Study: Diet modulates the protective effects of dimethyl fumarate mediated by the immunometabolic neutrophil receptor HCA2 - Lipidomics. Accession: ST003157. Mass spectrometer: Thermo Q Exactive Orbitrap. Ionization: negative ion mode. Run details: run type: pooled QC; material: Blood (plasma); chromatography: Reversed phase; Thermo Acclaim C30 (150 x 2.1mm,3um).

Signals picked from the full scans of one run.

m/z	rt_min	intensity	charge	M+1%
534.926	8.25	4.0e4	-	-
1403.429	8.25	3.9e4	-	-
1072.496	8.29	3.0e5	1	56
1140.484	8.29	2.1e5	1	67
856.534	8.29	1.9e5	-	-
924.522	8.29	1.7e5	-	-
1208.472	8.29	1.7e5	1	60
1276.459	8.29	1.3e5	1	49
992.510	8.29	1.3e5	-	-
806.497	8.29	9.9e4	1	59
1060.497	8.29	9.6e4	-	-
1344.447	8.29	7.1e4	-	-
860.581	8.29	6.6e4	1	55
942.471	8.29	6.5e4	-	-
994.477	8.29	6.4e4	-	-
926.491	8.29	5.6e4	-	-
1086.512	8.29	5.4e4	-	-
1018.524	8.29	5.1e4	-	-
769.504	8.29	4.4e4	-	-
1216.517	8.29	3.7e4	-	-
1198.441	8.29	3.6e4	-	-
844.572	8.29	3.2e4	-	-
1334.419	8.29	3.1e4	-	-
728.525	8.33	2.7e5	1	45
1221.783	8.33	2.0e5	1	84
1196.472	8.33	7.3e4	-	-
1128.484	8.33	5.9e4	-	-
1190.498	8.36	3.8e5	-	-
846.530	8.36	3.2e5	1	47
1258.485	8.36	2.4e5	-	-
1124.520	8.36	1.6e5	-	-
1192.505	8.36	1.0e5	-	-
1064.478	8.40	2.7e5	1	57
1632.121	8.40	2.5e5	1	77
1606.105	8.40	2.2e5	1	95
1674.102	8.40	2.0e5	1	81
1132.466	8.40	1.5e5	1	77
1742.087	8.40	1.4e5	1	95
1810.076	8.40	1.1e5	1	98
810.566	8.40	1.0e5	-	-
1136.526	8.40	9.6e4	-	-
1033.531	8.40	8.4e4	-	-
1586.105	8.44	3.6e5	1	67
2597.633	8.44	2.8e5	1	173
996.491	8.44	2.7e5	-	-
688.494	8.44	2.6e5	-	-
2562.634	8.44	2.6e5	1	171
602.483	8.44	2.3e5	-	-
2631.617	8.44	2.2e5	-	-
2452.654	8.44	1.7e5	-	-
1571.108	8.44	1.6e5	-	-
897.556	8.44	1.4e5	-	-
1700.109	8.44	1.4e5	-	-
1612.087	8.44	1.3e5	1	95
1770.099	8.44	1.2e5	-	-
1112.481	8.44	9.9e4	-	-
1825.074	8.49	3.9e5	1	76
867.550	8.49	3.8e5	-	-
908.518	8.49	3.6e5	1	54
1928.067	8.49	3.5e5	1	87
932.565	8.49	3.4e5	1	60
761.585	8.49	3.3e5	1	59
737.538	8.49	3.0e5	1	38
820.573	8.49	2.5e5	1	55
894.588	8.49	2.4e5	1	42
1654.094	8.49	2.3e5	1	60
2460.646	8.49	2.0e5	-	-
2521.647	8.49	1.9e5	1	73
2556.665	8.49	1.9e5	-	-
1000.550	8.49	1.9e5	1	56
764.556	8.49	1.9e5	-	-
1714.078	8.49	1.7e5	1	150
2528.634	8.49	1.6e5	-	-
2665.622	8.49	1.5e5	1	258
1996.052	8.49	1.5e5	1	86
2590.630	8.49	1.4e5	1	88
805.524	8.49	1.4e5	-	-
2735.612	8.49	1.3e5	-	-
2699.604	8.49	1.3e5	1	117
1839.087	8.49	1.3e5	-	-
1782.063	8.49	1.2e5	1	143
965.542	8.49	1.1e5	-	-
1680.074	8.49	9.5e4	1	81
755.537	8.49	9.2e4	-	-
1722.079	8.49	8.6e4	-	-
2656.596	8.49	8.6e4	-	-
1818.110	8.54	3.4e5	1	101
1579.145	8.54	3.3e5	1	138
1019.516	8.54	2.7e5	1	62
1886.096	8.54	2.3e5	1	92
1893.057	8.54	2.0e5	1	84
976.507	8.54	2.0e5	1	57
745.505	8.54	2.0e5	-	-
2488.674	8.54	1.8e5	1	98
1003.526	8.54	1.5e5	-	-
1068.540	8.54	1.4e5	-	-
1741.096	8.54	1.3e5	-	-
2615.625	8.54	1.1e5	-	-
1962.051	8.54	1.1e5	-	-
1854.063	8.54	1.1e5	1	90
1191.502	8.59	2.3e5	-	-
864.502	8.59	2.0e5	-	-
1044.494	8.59	1.6e5	1	58
866.548	8.59	1.5e5	-	-
935.539	8.59	1.4e5	1	53
890.593	8.59	1.4e5	-	-
1071.512	8.59	1.2e5	-	-
1148.528	8.64	2.5e5	-	-
818.518	8.64	2.3e5	-	-
886.511	8.64	1.8e5	-	-
1467.801	8.64	8.0e4	-	-
771.520	8.64	6.3e4	-	-
781.633	8.67	3.9e5	-	-
1054.588	8.67	3.1e5	-	-
1424.827	8.67	2.3e5	-	-
1122.576	8.67	1.8e5	-	-
1216.516	8.67	1.4e5	-	-
1719.076	8.67	1.1e5	-	-
721.611	8.67	1.0e5	-	-
890.519	8.71	2.1e5	-	-
939.523	8.71	1.9e5	-	-
1582.093	8.71	1.7e5	1	93
1514.181	8.71	1.4e5	-	-
1651.090	8.71	1.2e5	-	-
1786.070	8.71	9.0e4	-	-
557.458	8.75	1.9e5	-	-
1645.070	8.75	1.6e5	-	-
713.560	8.79	3.9e5	1	35
1880.067	8.79	3.4e5	1	104
1762.072	8.79	3.0e5	1	99
1565.201	8.79	2.8e5	-	-
2475.638	8.79	2.3e5	-	-
673.506	8.79	2.3e5	-	-
1411.070	8.79	2.1e5	-	-
2544.623	8.79	1.7e5	-	-
1632.115	8.85	3.7e5	1	85
2593.624	8.85	3.2e5	-	-
870.588	8.85	2.7e5	-	-
1600.091	8.85	2.6e5	1	73
1739.082	8.85	2.5e5	-	-
1622.137	8.85	2.4e5	-	-
884.519	8.85	2.2e5	-	-
2662.617	8.85	2.1e5	1	80
746.514	8.85	2.0e5	-	-
972.488	8.85	1.9e5	-	-
1735.072	8.85	1.3e5	-	-
974.493	8.85	1.1e5	-	-
2519.622	8.85	9.8e4	-	-
325.184	8.85	6.9e4	-	-
2440.655	8.90	2.4e5	-	-
1666.081	8.90	2.0e5	1	92
847.535	8.90	1.9e5	-	-
956.517	8.90	1.9e5	-	-
2379.647	8.90	1.8e5	-	-
1624.128	8.90	1.8e5	-	-
2448.637	8.90	1.1e5	1	143
2516.614	8.90	1.0e5	-	-
2551.657	8.95	3.9e5	-	-
1548.117	8.95	2.1e5	-	-
1693.099	8.95	2.0e5	-	-
1625.111	8.95	2.0e5	-	-
2503.653	9.01	3.7e5	1	60
2433.661	9.01	3.4e5	-	-
2478.641	9.01	2.7e5	-	-
2462.677	9.01	2.7e5	-	-
1617.096	9.08	2.5e5	1	82
1552.093	9.12	3.1e5	-	-
2309.655	9.12	2.9e5	-	-
916.540	9.12	2.6e5	-	-
2307.646	9.12	2.4e5	-	-
2333.678	9.12	1.9e5	-	-
932.519	9.12	1.8e5	-	-
2375.650	9.12	1.7e5	-	-
2335.666	9.12	1.6e5	-	-
690.564	9.12	1.3e5	-	-
1668.129	9.17	1.5e5	-	-
2402.662	9.17	1.4e5	1	135
834.565	9.24	3.5e5	-	-
438.098	9.24	2.8e5	-	-
1577.111	9.24	2.4e5	1	127
810.528	9.24	1.3e5	-	-
2535.632	9.24	8.8e4	-	-
1764.085	9.30	3.8e5	1	103
600.521	9.30	3.4e5	-	-
2395.708	9.30	1.7e5	1	134
2521.639	9.30	1.4e5	1	135
872.601	9.30	1.2e5	-	-
554.515	9.36	3.9e5	-	-
1549.105	9.36	3.2e5	-	-
2505.676	9.36	3.2e5	1	128
1816.112	9.36	2.9e5	1	127
1885.106	9.36	2.1e5	1	54
2573.655	9.36	2.1e5	1	121
845.568	9.36	2.0e5	-	-
2547.646	9.36	2.0e5	1	152
1671.114	9.36	2.0e5	-	-
1591.073	9.36	2.0e5	-	-
1593.095	9.36	1.9e5	-	-
2641.653	9.36	1.9e5	1	111
2463.710	9.36	1.6e5	1	140
